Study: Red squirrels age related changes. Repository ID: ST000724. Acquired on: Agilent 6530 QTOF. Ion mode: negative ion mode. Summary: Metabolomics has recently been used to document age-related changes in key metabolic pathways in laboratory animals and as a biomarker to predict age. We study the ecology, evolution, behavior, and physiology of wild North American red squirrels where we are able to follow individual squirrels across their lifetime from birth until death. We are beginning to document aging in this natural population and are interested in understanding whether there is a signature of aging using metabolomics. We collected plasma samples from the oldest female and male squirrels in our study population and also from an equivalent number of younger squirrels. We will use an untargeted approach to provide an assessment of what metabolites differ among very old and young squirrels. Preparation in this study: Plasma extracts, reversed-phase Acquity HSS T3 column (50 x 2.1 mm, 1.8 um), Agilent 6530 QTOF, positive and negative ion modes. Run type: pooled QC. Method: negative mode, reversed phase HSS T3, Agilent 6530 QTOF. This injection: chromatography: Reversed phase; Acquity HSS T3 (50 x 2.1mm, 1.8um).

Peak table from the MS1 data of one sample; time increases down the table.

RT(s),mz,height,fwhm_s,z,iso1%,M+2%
1424,510.267,4.2e3,3,-,-,-
1425,557.458,8.4e3,9,1,44,10
1425,772.544,6.1e3,4,1,46,12
1425,684.409,3.1e3,7,1,51,24
1425,718.504,2.2e3,4,-,-,-
1425,456.218,1.4e3,15,-,-,-
1426,146.924,4.3e3,29,-,-,-
1426,881.523,3.9e3,4,1,54,16
1426,803.510,2.8e3,4,1,46,56
1426,949.507,1.8e3,4,1,55,-
1426,842.554,1.8e3,5,1,49,-
1426,187.941,1.3e3,10,-,-,-
1426,509.343,1.8e3,3,-,-,-
1426,428.188,1.6e3,13,-,-,-
1426,875.510,1.3e3,5,1,67,-
1427,890.516,3.5e3,5,1,67,26
1427,906.615,2.5e3,4,1,46,-
1427,134.865,2.3e3,6,-,-,-
1427,958.502,1.6e3,4,1,70,-
1427,221.907,1.4e3,5,-,-,-
1427,812.503,3.9e3,5,-,-,-
1427,171.947,1.4e3,14,-,-,-
1428,819.554,5.1e3,5,1,31,-
1428,207.923,2.5e3,31,-,-,-
1428,148.932,2.0e3,18,-,-,-
1428,316.923,1.3e3,6,-,-,-
1428,192.928,4.0e3,23,-,-,-
1428,755.547,3.5e3,4,1,44,44
1428,833.561,2.9e3,3,1,48,26
1428,808.527,2.0e3,4,1,45,70
1428,775.558,1.9e3,4,1,50,-
1428,209.920,1.4e3,10,-,-,-
1428,954.530,1.3e3,6,1,54,-
1428,901.549,1.2e3,4,-,-,-
1429,621.437,4.2e3,3,1,45,11
1429,611.409,4.0e3,3,-,-,-
1429,750.531,3.8e3,4,-,-,-
1429,760.558,3.7e3,4,1,56,-
1429,352.916,2.0e3,17,-,-,-
1429,752.532,1.7e3,4,-,-,-
